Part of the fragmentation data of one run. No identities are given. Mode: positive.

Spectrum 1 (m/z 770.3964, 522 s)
x = [224.0467,244.1361,264.1606,280.1068,628.2971,632.2894,634.3228,752.3900,754.3922,756.3796,757.3834,758.3840,766.3782,767.3840]
RelativeIntensity = [214,238,124,173,114,176,107,279,148,999,190,106,276,151]

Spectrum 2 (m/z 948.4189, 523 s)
x = [158.9583,531.1719,572.2850,616.3670,748.3152,883.4774,886.4174,930.4077,932.5393,933.5320,934.4799,944.4934,946.5777,948.4222]
RelativeIntensity = [74,71,96,94,76,74,79,112,135,124,96,72,122,999]

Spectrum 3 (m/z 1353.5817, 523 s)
x = [615.4631,668.2824,670.2922,682.3062,683.3156,684.3037,694.2667,695.2763,708.2777,710.2693,934.4684,1001.4321,1351.6396,1353.5820]
RelativeIntensity = [85,204,96,120,180,88,139,84,97,149,96,104,88,999]

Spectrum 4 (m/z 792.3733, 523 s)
x = [327.1471,509.2097,556.2912,582.2297,599.2249,609.2552,639.2720,640.2711,665.2758,666.2825,684.3066,693.3176,750.3325,792.3759]
RelativeIntensity = [350,380,357,473,361,549,530,400,684,403,442,388,983,999]

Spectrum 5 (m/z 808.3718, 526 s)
x = [339.1488,621.2554,623.2490,651.2647,652.2676,653.2652,696.2899,762.3317,763.3379,764.3346,765.3315,790.3666,791.3520,808.3744]
RelativeIntensity = [68,62,55,52,37,40,49,138,72,91,32,54,32,999]

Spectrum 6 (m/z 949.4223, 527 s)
x = [183.0364,843.5111,844.5056,845.3477,848.3197,931.4163,931.5566,932.4769,933.4365,933.5241,946.4086,946.5941,947.5975,949.4193]
RelativeIntensity = [176,220,195,184,179,264,209,187,176,242,380,360,426,999]

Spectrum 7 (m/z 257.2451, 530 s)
x = [93.0699,95.0870,103.0739,139.1156,145.1220,170.1825,173.1483,173.9966,195.1779,201.1879,219.1926,219.2097,219.2401,257.2478]
RelativeIntensity = [71,70,113,79,75,70,78,87,71,81,73,202,85,999]

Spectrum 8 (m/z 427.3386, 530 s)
x = [125.1295,131.0847,147.0849,151.1530,293.2300,294.2294,295.1920,296.1887,314.2117,354.1230,375.2939,395.1189,409.3391,427.3378]
RelativeIntensity = [80,82,94,87,82,92,99,79,129,85,104,79,129,999]

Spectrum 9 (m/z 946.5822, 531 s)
x = [140.0980,177.0922,199.1122,353.2322,530.1407,572.2875,843.5228,927.5334,931.4160,944.0023,944.4730,944.5650,945.0123,946.5897]
RelativeIntensity = [223,227,227,227,223,227,433,270,274,536,373,429,223,999]

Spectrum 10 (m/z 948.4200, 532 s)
x = [191.1095,339.1437,506.2945,544.2367,568.3164,843.5078,886.4460,927.5212,935.5144,943.9935,945.4846,946.5156,946.5874,948.4226]
RelativeIntensity = [125,84,84,89,82,122,82,93,82,82,89,289,670,999]

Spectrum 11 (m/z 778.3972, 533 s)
x = [447.2438,550.2090,568.2307,569.2269,632.3181,653.2794,655.2737,657.3708,693.3416,742.4235,756.3839,758.3853,776.3883,778.4000]
RelativeIntensity = [142,55,89,56,78,97,58,103,215,87,56,70,81,999]

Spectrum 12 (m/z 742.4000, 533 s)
x = [268.1748,282.1509,326.2448,332.1682,353.2292,406.2226,429.3113,591.3069,724.3892,725.3907,726.3887,727.3984,728.3977,742.4058]
RelativeIntensity = [114,122,107,118,135,196,129,108,999,497,332,162,146,391]

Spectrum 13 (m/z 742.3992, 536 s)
x = [283.1505,352.2250,370.2399,388.2004,406.2114,692.3549,693.3693,695.3652,724.3923,725.3965,726.3926,727.3956,728.3873,742.4044]
RelativeIntensity = [46,83,51,97,61,67,43,45,999,315,405,141,98,461]

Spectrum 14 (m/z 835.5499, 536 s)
x = [157.0946,179.1341,264.9266,302.1955,403.2182,443.1939,568.3679,569.3719,570.3716,652.2565,696.8512,706.4990,713.8390,835.5526]
RelativeIntensity = [63,75,67,83,71,62,305,141,86,73,63,69,78,999]

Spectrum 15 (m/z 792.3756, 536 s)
x = [116.0700,250.0971,335.1532,336.1668,353.1671,408.1887,505.3454,544.3063,665.2881,667.2729,668.2914,754.4296,755.5926,790.3975]
RelativeIntensity = [127,133,135,114,167,114,165,173,558,224,152,177,118,999]

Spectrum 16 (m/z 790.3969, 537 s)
x = [249.0782,335.1528,353.1155,442.2501,447.2596,544.2946,545.2969,665.2803,666.2829,667.2824,754.4225,755.4290,756.4292,790.3990]
RelativeIntensity = [66,60,49,60,50,149,71,298,86,171,144,125,58,999]

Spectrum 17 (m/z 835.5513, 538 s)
x = [187.1165,266.1946,291.1005,395.1624,410.1935,488.1845,566.9044,568.3682,569.3724,678.4056,690.2271,822.8637,832.4210,835.5556]
RelativeIntensity = [79,71,65,63,69,76,66,507,138,79,69,65,113,999]

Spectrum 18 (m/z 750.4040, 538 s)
x = [116.0680,326.2503,332.1390,352.2247,388.1987,406.2100,467.2824,521.2753,525.3307,668.3912,704.3664,736.3916,737.3975,738.3920]
RelativeIntensity = [57,84,61,59,198,182,62,66,61,73,112,999,266,90]

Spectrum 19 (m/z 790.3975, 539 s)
x = [335.1556,353.1664,544.2952,545.3023,665.2794,666.2811,667.2759,668.2767,668.3466,712.4229,722.3875,754.4209,755.4199,790.3989]
RelativeIntensity = [55,60,179,40,319,130,134,64,47,40,46,176,86,999]

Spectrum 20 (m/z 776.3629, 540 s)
x = [352.2260,388.2017,652.2752,690.3500,726.3234,754.4058,755.4044,758.3492,759.3564,760.3492,761.3520,762.3578,772.4183,776.3719]
RelativeIntensity = [183,124,119,132,133,374,148,999,377,465,442,163,206,750]

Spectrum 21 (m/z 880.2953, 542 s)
x = [148.1123,162.0951,192.1386,208.1354,735.3838,736.3809,737.3818,753.3920,754.3928,862.2869,863.2925,864.2863,865.2910,880.2913]
RelativeIntensity = [176,226,476,189,984,362,563,445,351,999,756,738,376,720]

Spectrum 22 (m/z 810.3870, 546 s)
x = [326.1103,339.1547,461.2292,550.2235,587.2589,601.2728,679.2959,764.3525,765.3533,766.3500,792.4236,808.3804,808.4031,810.3923]
RelativeIntensity = [107,103,164,100,96,107,118,413,100,132,142,97,127,999]

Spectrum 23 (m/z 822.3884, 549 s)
x = [226.9515,322.1653,335.1568,353.1692,635.2720,637.2682,651.2553,665.2830,684.3107,710.3033,776.3461,778.3346,820.4373,822.3915]
RelativeIntensity = [143,119,170,123,140,138,170,230,137,141,441,167,125,999]

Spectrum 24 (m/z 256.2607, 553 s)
x = [105.0682,116.1129,133.1044,182.1894,190.0024,195.1431,207.1760,209.0134,221.0443,238.2553,240.2660,241.1367,254.2529,256.2631]
RelativeIntensity = [23,24,27,27,23,24,21,22,21,29,24,26,25,999]

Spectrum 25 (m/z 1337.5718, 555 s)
x = [263.1415,294.9330,454.1837,465.2178,510.8857,519.2504,549.3089,641.2335,795.5102,1038.3767,1300.5907,1332.5288,1335.5787,1337.5764]
RelativeIntensity = [60,50,53,48,70,50,53,47,47,47,53,55,969,999]

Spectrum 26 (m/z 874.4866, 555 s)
x = [226.9491,278.1382,280.1132,322.2369,398.1431,451.2112,628.4570,639.9339,828.4592,838.5126,839.5119,840.5447,858.4586,874.4877]
RelativeIntensity = [235,169,150,175,165,153,242,150,165,487,242,188,185,999]

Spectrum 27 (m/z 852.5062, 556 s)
x = [116.0694,136.0758,290.2483,291.2483,299.1576,464.3134,468.3444,486.3118,802.4738,808.0051,834.5089,850.0529,850.5101,852.5150]
RelativeIntensity = [97,89,554,276,88,136,99,226,96,104,114,111,96,999]

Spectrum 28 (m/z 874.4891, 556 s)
x = [242.0966,339.1479,377.2975,398.1424,483.1919,628.3857,713.3925,773.3955,791.4160,838.5155,839.5260,840.5100,858.4818,874.4908]
RelativeIntensity = [143,101,101,125,107,103,103,109,130,120,131,98,188,999]

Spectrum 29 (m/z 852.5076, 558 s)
x = [226.9476,290.2489,291.2517,418.3028,422.3462,752.3323,807.9977,808.9784,835.5106,836.4953,837.4800,838.4808,850.0449,852.5137]
RelativeIntensity = [93,347,86,97,99,89,93,124,95,141,145,100,150,999]

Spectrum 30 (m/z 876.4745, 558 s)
x = [158.9610,336.1487,398.1374,399.1429,483.2037,484.2021,773.3994,775.3953,803.4333,839.5203,862.4750,873.4905,874.4927,876.4757]
RelativeIntensity = [133,149,112,124,153,118,116,92,107,119,101,122,774,999]

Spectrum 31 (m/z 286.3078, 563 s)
x = [113.0201,141.8325,160.1300,163.8024,220.9419,231.0979,245.1244,245.1493,251.7366,269.3060,283.9369,284.2119,284.2936,286.3100]
RelativeIntensity = [47,37,32,35,37,32,34,37,34,33,33,41,167,999]

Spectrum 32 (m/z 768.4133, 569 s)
x = [192.1338,226.9477,498.8997,521.2698,566.8918,630.3179,750.4051,751.4060,752.4077,753.4111,754.4077,764.3824,765.4876,768.4162]
RelativeIntensity = [109,396,140,165,124,119,999,522,539,174,143,122,164,263]

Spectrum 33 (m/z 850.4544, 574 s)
x = [165.1266,268.1175,288.9286,375.9348,390.2491,506.3219,617.2925,808.0044,819.4206,831.5233,832.4544,834.4435,848.4892,850.4645]
RelativeIntensity = [999,92,162,113,99,99,101,191,90,97,222,135,104,309]

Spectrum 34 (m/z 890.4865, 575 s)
x = [137.0993,226.9478,412.1620,413.1649,497.2202,780.0279,805.4109,807.4670,852.5312,854.5242,872.4879,881.3746,888.5097,890.4897]
RelativeIntensity = [108,165,286,247,129,116,217,116,125,110,114,112,682,999]

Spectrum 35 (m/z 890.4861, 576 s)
x = [249.0881,350.1554,394.2866,412.1566,497.2057,670.3384,787.4124,788.4226,806.4373,852.5246,854.5140,855.5207,888.5027,890.4937]
RelativeIntensity = [60,83,84,124,70,55,145,65,55,56,74,62,303,999]

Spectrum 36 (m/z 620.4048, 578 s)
x = [104.0732,148.9494,215.1840,276.1540,280.2701,370.1996,396.1486,416.9731,444.7250,587.4026,617.4389,618.4321,618.4797,620.4077]
RelativeIntensity = [93,84,117,102,91,99,101,110,91,89,153,101,183,999]

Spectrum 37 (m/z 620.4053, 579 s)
x = [242.1456,318.0534,337.2630,445.3088,455.7253,565.9031,601.8498,616.2745,617.4340,617.4859,617.9291,617.9901,618.4470,620.4110]
RelativeIntensity = [75,63,65,66,66,86,77,75,114,70,157,65,120,999]

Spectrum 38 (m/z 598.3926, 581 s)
x = [226.9502,243.1346,268.2349,332.1403,354.1761,430.9215,502.3355,519.4146,595.3740,596.3829,596.4207,596.5957,596.6371,598.3982]
RelativeIntensity = [73,77,65,80,70,71,70,71,140,200,110,104,67,999]

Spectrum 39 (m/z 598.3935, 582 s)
x = [144.0788,177.1110,272.1964,282.3129,320.2434,358.2701,382.8696,384.1714,499.3691,528.1273,535.2861,596.3479,596.4241,598.3952]
RelativeIntensity = [100,96,94,89,84,91,84,104,93,109,93,109,156,999]

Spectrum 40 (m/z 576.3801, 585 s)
x = [308.2490,392.3217,508.7382,524.7753,555.8401,565.8987,566.9067,569.3829,572.4435,573.3506,573.4058,573.9054,574.4114,576.3826]
RelativeIntensity = [60,54,46,50,54,54,60,54,54,73,49,136,81,999]

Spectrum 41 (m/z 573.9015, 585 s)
x = [111.1156,149.0611,204.0912,288.1104,350.8539,385.1703,390.2961,435.1701,525.2816,565.2684,565.8931,570.3378,571.2982,571.4146]
RelativeIntensity = [356,403,488,364,341,395,410,349,341,372,356,333,441,999]

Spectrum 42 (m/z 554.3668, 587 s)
x = [129.9912,232.9381,276.1475,488.8627,541.5154,543.2118,543.3798,551.3538,551.8295,551.8891,552.3551,552.3919,552.4501,554.3686]
RelativeIntensity = [56,56,56,56,54,71,94,90,80,86,78,141,73,999]

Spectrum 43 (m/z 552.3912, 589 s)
x = [108.0802,155.0512,166.0978,221.1452,244.1347,249.1448,273.1791,335.6859,416.0148,510.9584,511.4849,549.4377,550.5408,550.6258]
RelativeIntensity = [490,410,437,446,490,446,455,500,401,500,410,526,669,999]

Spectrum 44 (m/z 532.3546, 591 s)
x = [145.0742,166.0908,226.9538,292.2294,453.8032,465.2228,521.3663,521.8691,529.2732,529.8737,530.3774,530.5262,530.8364,532.3574]
RelativeIntensity = [38,75,66,42,43,86,58,60,38,52,63,163,42,999]

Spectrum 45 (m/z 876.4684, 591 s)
x = [205.1617,227.1038,243.1065,253.1491,330.2568,430.9295,545.5380,789.4516,845.4536,858.4617,872.5606,874.4903,874.5633,876.4725]
RelativeIntensity = [91,92,102,101,92,91,89,129,107,99,119,228,144,999]

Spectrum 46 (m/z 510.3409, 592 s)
x = [226.9523,265.1700,298.1687,373.2079,397.2309,471.7963,499.3490,507.2963,507.7958,508.3698,508.4693,508.5444,508.8329,510.3436]
RelativeIntensity = [48,34,42,33,42,37,34,54,53,42,53,697,38,999]

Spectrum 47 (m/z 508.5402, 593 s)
x = [177.1134,256.2617,270.3151,297.3171,329.1764,340.3510,373.2079,437.2508,468.3057,483.9338,499.3558,499.8788,505.3485,508.5466]
RelativeIntensity = [70,222,89,73,81,109,136,76,76,103,81,96,104,999]

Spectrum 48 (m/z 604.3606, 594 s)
x = [226.9517,235.1240,287.1587,295.0462,401.9330,461.2436,462.2301,467.2338,469.3570,532.3571,532.8760,573.3458,577.3699,604.3611]
RelativeIntensity = [152,103,86,83,90,94,113,86,92,88,92,88,180,999]

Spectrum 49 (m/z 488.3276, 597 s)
x = [177.1109,188.0980,208.0536,226.9514,351.2044,369.9046,398.0084,414.3397,468.4496,477.3409,485.3660,485.7914,486.3492,488.3282]
RelativeIntensity = [62,62,68,58,58,63,58,65,69,58,152,58,106,999]

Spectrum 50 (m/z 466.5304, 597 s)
x = [156.0116,184.8857,214.2536,242.2786,279.1683,327.1428,344.2130,362.9257,397.2338,400.1791,419.2233,422.7350,464.7804,466.5331]
RelativeIntensity = [74,70,52,65,52,57,58,52,64,60,54,57,64,999]

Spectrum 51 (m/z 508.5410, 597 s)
x = [132.0888,213.0697,256.2654,257.2697,263.0578,272.0846,287.3238,324.1620,373.2191,477.7801,492.8217,505.4040,506.3593,508.5420]
RelativeIntensity = [75,72,88,141,65,75,75,74,87,79,67,75,110,999]

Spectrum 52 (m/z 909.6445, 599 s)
x = [158.9643,165.1294,226.9487,232.9074,362.9269,479.3428,508.9668,634.8610,679.4572,791.2892,905.5120,906.4947,907.4655,909.6456]
RelativeIntensity = [87,74,205,84,118,86,95,119,82,86,118,119,87,999]

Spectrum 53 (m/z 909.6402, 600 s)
x = [178.7939,226.9487,233.0654,294.9604,301.1586,325.2161,356.9223,362.9265,448.3159,634.8699,702.8624,905.5704,907.5231,909.6454]
RelativeIntensity = [89,243,72,77,74,78,72,162,80,91,72,77,138,999]

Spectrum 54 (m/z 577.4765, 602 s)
x = [242.9200,252.8775,274.2256,405.2628,439.8318,446.8759,506.7422,524.3236,547.9198,565.8737,575.3755,575.4113,575.4728,577.4813]
RelativeIntensity = [74,71,81,81,75,80,77,81,75,80,157,176,138,999]

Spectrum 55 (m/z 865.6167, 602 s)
x = [165.1261,204.1792,294.9364,295.1210,305.0912,312.1322,415.3528,520.8297,702.8506,755.3410,844.4111,848.4514,849.5391,865.6225]
RelativeIntensity = [109,91,88,84,84,95,86,90,106,93,86,144,95,999]

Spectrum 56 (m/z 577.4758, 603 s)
x = [238.9045,255.2694,262.9028,308.8990,309.2279,364.4171,478.3456,491.3382,530.9294,532.8203,568.9268,575.3801,575.5227,577.4783]
RelativeIntensity = [27,27,25,25,27,27,27,34,24,24,24,38,31,999]

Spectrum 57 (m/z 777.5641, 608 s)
x = [226.9501,276.1704,279.1583,391.6536,442.9387,502.8614,537.6411,545.2542,551.7514,716.3354,767.8337,769.9496,775.3619,777.5635]
RelativeIntensity = [304,83,87,96,83,87,98,104,111,83,94,87,93,999]

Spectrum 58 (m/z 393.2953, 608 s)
x = [145.1077,149.0226,150.0283,167.0316,175.1090,256.9543,261.1536,279.1516,281.1703,329.0533,331.1758,356.0620,377.3751,393.2932]
RelativeIntensity = [76,999,147,146,80,68,83,73,76,81,88,96,76,494]

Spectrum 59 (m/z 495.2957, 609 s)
x = [226.9531,232.1398,262.1033,281.1904,294.9402,338.1588,381.7954,413.2495,425.5057,427.2645,492.5508,493.1887,493.4200,495.2995]
RelativeIntensity = [110,18,17,17,39,17,16,21,24,18,28,27,26,999]

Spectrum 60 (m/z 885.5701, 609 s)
x = [152.1138,301.1393,410.4547,413.2652,414.2696,442.8970,494.5623,495.2990,495.5659,496.3040,497.3019,879.4788,883.5351,885.5624]
RelativeIntensity = [42,44,34,360,68,43,107,999,70,358,69,39,51,56]

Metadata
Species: Cyanobacteria
Instrument: maXis
Preparation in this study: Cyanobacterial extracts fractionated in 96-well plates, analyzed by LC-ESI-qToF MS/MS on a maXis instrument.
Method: LC-ESI-qToF MS/MS, maXis
Title: Cyanobacteria
